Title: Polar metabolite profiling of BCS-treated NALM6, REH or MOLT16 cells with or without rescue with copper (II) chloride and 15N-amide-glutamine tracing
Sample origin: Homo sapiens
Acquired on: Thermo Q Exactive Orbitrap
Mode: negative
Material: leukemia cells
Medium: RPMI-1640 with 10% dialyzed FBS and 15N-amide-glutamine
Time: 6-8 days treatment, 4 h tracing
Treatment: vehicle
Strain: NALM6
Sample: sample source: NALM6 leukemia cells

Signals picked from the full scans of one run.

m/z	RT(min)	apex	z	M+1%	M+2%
111.011	12.35	2.3e6	1	6	-
212.990	12.35	2.9e5	-	-	-
219.176	12.35	2.2e5	-	-	-
168.992	12.35	2.2e5	-	-	-
135.947	12.35	1.7e5	-	-	-
141.021	12.35	1.6e5	-	-	-
293.998	12.35	1.4e5	-	-	-
200.987	12.35	1.3e5	-	-	-
283.265	12.37	2.4e5	-	-	-
372.972	12.37	2.4e5	-	-	-
197.978	12.37	2.3e5	-	-	-
242.177	12.37	2.1e5	-	-	-
185.113	12.37	2.0e5	-	-	-
319.031	12.37	1.7e5	-	-	-
164.030	12.37	1.3e5	-	-	-
129.094	12.37	1.3e5	-	-	-
257.982	12.40	2.3e6	1	12	21
145.016	12.40	2.2e6	-	-	-
101.025	12.40	1.0e6	-	-	-
122.993	12.40	4.9e5	-	-	-
91.022	12.40	4.0e5	-	-	-
364.992	12.40	3.2e5	1	20	-
607.063	12.40	2.3e5	1	28	5
360.972	12.40	2.1e5	-	-	-
426.938	12.40	1.8e5	-	-	-
229.987	12.40	1.6e5	-	-	-
310.989	12.42	4.3e5	1	4	-
426.071	12.42	3.9e5	1	15	3
388.967	12.42	2.0e5	-	-	-
163.026	12.42	2.5e6	-	-	-
89.025	12.42	6.2e5	-	-	-
198.005	12.45	1.8e6	1	10	-
173.010	12.45	1.8e6	1	6	-
106.997	12.45	1.6e6	1	6	-
85.030	12.45	4.4e5	-	-	-
96.978	12.45	3.0e5	-	-	-
131.000	12.45	2.2e5	-	-	-
83.014	12.45	2.2e5	-	-	-
177.005	12.45	2.0e5	-	-	-
116.985	12.47	2.1e6	-	-	-
87.009	12.47	9.9e5	-	-	-
76.970	12.47	5.0e5	-	-	-
155.994	12.47	4.8e5	-	-	-
95.980	12.47	3.4e5	-	-	-
93.035	12.47	1.5e5	-	-	-
112.990	12.47	1.5e5	-	-	-
73.030	12.47	1.4e5	-	-	-
306.986	12.49	5.6e5	-	-	-
259.985	12.49	1.4e5	-	-	-
111.010	12.50	1.7e6	-	-	-
198.987	12.50	2.3e5	-	-	-
481.978	12.52	1.0e6	-	-	-
505.942	12.52	3.5e5	-	-	-
283.265	12.52	2.2e5	-	-	-
251.471	12.52	2.0e5	-	-	-
339.993	12.52	1.6e5	-	-	-
259.047	12.52	1.3e5	-	-	-
483.972	12.52	2.0e6	1	11	4
381.049	12.52	1.1e6	-	-	-
482.976	12.52	9.5e5	-	-	-
252.468	12.52	5.8e5	2	24	-
363.039	12.52	4.1e5	-	-	-
251.969	12.52	2.6e5	-	-	-
382.064	12.52	2.6e5	-	-	-
247.010	12.52	2.2e5	-	-	-
404.006	12.52	1.9e5	-	-	-
453.089	12.52	1.7e5	-	-	-
503.946	12.52	1.6e5	-	-	-
504.946	12.52	1.6e5	-	-	-
402.012	12.52	1.5e5	-	-	-
277.057	12.52	1.4e5	-	-	-
338.989	12.60	1.7e6	1	7	-
483.973	12.60	1.6e6	1	13	-
335.063	12.60	9.4e5	-	-	-
482.976	12.60	8.3e5	-	-	-
483.958	12.60	7.1e5	-	-	-
382.064	12.60	3.2e5	1	13	-
251.470	12.60	2.9e5	-	-	-
100.041	12.60	2.2e5	-	-	-
360.972	12.60	1.8e5	-	-	-
333.047	12.60	1.7e5	-	-	-
453.090	12.60	1.5e5	-	-	-
143.000	12.60	1.5e5	-	-	-
116.037	12.60	1.4e5	-	-	-
274.058	12.60	1.4e5	-	-	-
177.031	12.60	1.4e5	-	-	-
277.057	12.60	1.3e5	-	-	-
381.049	12.62	2.5e6	-	-	-
313.005	12.62	7.3e5	-	-	-
380.053	12.62	6.3e5	-	-	-
390.982	12.62	3.2e5	-	-	-
449.059	12.62	1.7e5	-	-	-
122.993	12.62	2.5e6	-	-	-
209.031	12.62	1.5e6	-	-	-
147.032	12.62	1.3e6	1	7	-
88.988	12.62	1.2e6	-	-	-
87.009	12.62	7.1e5	-	-	-
192.025	12.62	6.3e5	-	-	-
117.021	12.62	4.5e5	-	-	-
205.000	12.62	3.4e5	-	-	-
133.016	12.62	3.0e5	-	-	-
364.053	12.62	2.6e5	1	18	-
119.000	12.62	2.4e5	-	-	-
206.031	12.62	2.3e5	-	-	-
124.018	12.62	2.1e5	-	-	-
199.172	12.62	2.0e5	-	-	-
78.959	12.62	2.0e5	-	-	-
154.986	12.62	1.9e5	-	-	-
96.960	12.62	1.9e5	-	-	-
398.058	12.62	1.7e5	-	-	-
166.016	12.62	1.7e5	-	-	-
201.041	12.62	1.5e5	-	-	-
86.025	12.62	1.5e5	-	-	-
166.045	12.62	1.5e5	-	-	-
103.004	12.62	1.4e5	-	-	-
246.026	12.62	1.4e5	-	-	-
155.020	12.62	1.3e5	-	-	-
74.025	12.65	8.6e5	-	-	-
88.004	12.65	2.4e5	-	-	-
184.026	12.65	2.3e5	-	-	-
363.038	12.67	8.2e5	-	-	-
382.052	12.67	3.9e5	-	-	-
305.076	12.67	1.9e5	-	-	-
362.042	12.67	1.8e5	-	-	-
96.970	12.67	6.9e5	-	-	-
304.079	12.67	6.9e5	-	-	-
409.044	12.67	4.5e5	1	14	-
247.010	12.67	4.4e5	-	-	-
337.042	12.67	3.5e5	1	22	-
360.058	12.67	2.7e5	-	-	-
359.026	12.67	2.0e5	1	31	-
214.017	12.67	1.6e5	-	-	-
135.947	12.67	1.6e5	-	-	-
113.026	12.67	1.6e5	-	-	-
131.037	12.67	1.4e5	-	-	-
168.992	12.67	1.4e5	-	-	-
290.968	12.67	1.3e5	-	-	-
197.915	12.70	1.1e6	-	-	-
154.986	12.70	4.6e5	-	-	-
421.064	12.70	3.1e5	1	14	-
182.011	12.70	3.1e5	-	-	-
140.037	12.70	2.6e5	-	-	-
286.069	12.70	2.5e5	-	-	-
85.030	12.70	2.4e5	-	-	-
291.036	12.70	1.7e5	-	-	-
351.058	12.70	1.6e5	-	-	-
317.946	12.70	1.4e5	-	-	-
129.021	12.72	2.1e6	-	-	-
197.995	12.72	1.5e6	-	-	-
108.005	12.72	1.4e6	-	-	-
168.985	12.72	1.0e6	-	-	-
197.959	12.72	2.7e5	-	-	-
171.141	12.72	2.7e5	-	-	-
330.047	12.72	2.2e5	1	6	-
71.014	12.72	1.8e5	-	-	-
122.026	12.72	1.8e5	-	-	-
94.996	12.72	1.7e5	-	-	-
82.996	12.72	1.7e5	-	-	-
126.988	12.72	1.6e5	-	-	-
406.044	12.72	1.5e5	-	-	-
157.088	12.72	1.3e5	-	-	-
197.997	12.75	1.9e6	-	-	-
151.995	12.75	1.1e6	-	-	-
135.988	12.75	1.0e6	-	-	-
98.490	12.75	1.0e6	-	-	-
138.988	12.75	8.1e5	-	-	-
101.025	12.75	5.9e5	-	-	-
198.000	12.75	5.5e5	-	-	-
154.004	12.75	5.4e5	-	-	-
139.995	12.75	3.7e5	-	-	-
458.903	12.75	3.1e5	-	-	-
219.176	12.75	2.5e5	-	-	-
164.019	12.75	2.4e5	-	-	-
214.986	12.75	2.2e5	-	-	-
136.042	12.75	2.1e5	-	-	-
440.946	12.75	1.9e5	1	34	-
339.057	12.75	1.9e5	-	-	-
83.014	12.75	1.8e5	-	-	-
286.920	12.75	1.6e5	-	-	-
256.237	12.75	1.6e5	-	-	-
167.990	12.75	1.5e5	-	-	-
460.901	12.75	1.5e5	1	13	-
114.021	12.75	1.5e5	-	-	-
193.025	12.75	1.4e5	-	-	-
81.046	12.75	1.4e5	-	-	-
430.007	12.75	1.3e5	-	-	-
352.053	12.75	1.3e5	-	-	-
219.969	12.77	1.1e6	1	7	6
173.010	12.77	8.4e5	-	-	-
107.993	12.77	7.9e5	-	-	-
418.963	12.77	7.9e5	-	-	-
319.031	12.77	5.8e5	-	-	-
99.009	12.77	5.7e5	-	-	-
117.021	12.77	5.5e5	-	-	-
165.021	12.77	3.2e5	-	-	-
378.049	12.77	3.1e5	1	34	-
123.988	12.77	1.9e5	-	-	-
388.946	12.77	1.8e5	-	-	-
372.058	12.77	1.8e5	-	-	-
235.943	12.77	1.6e5	-	-	-
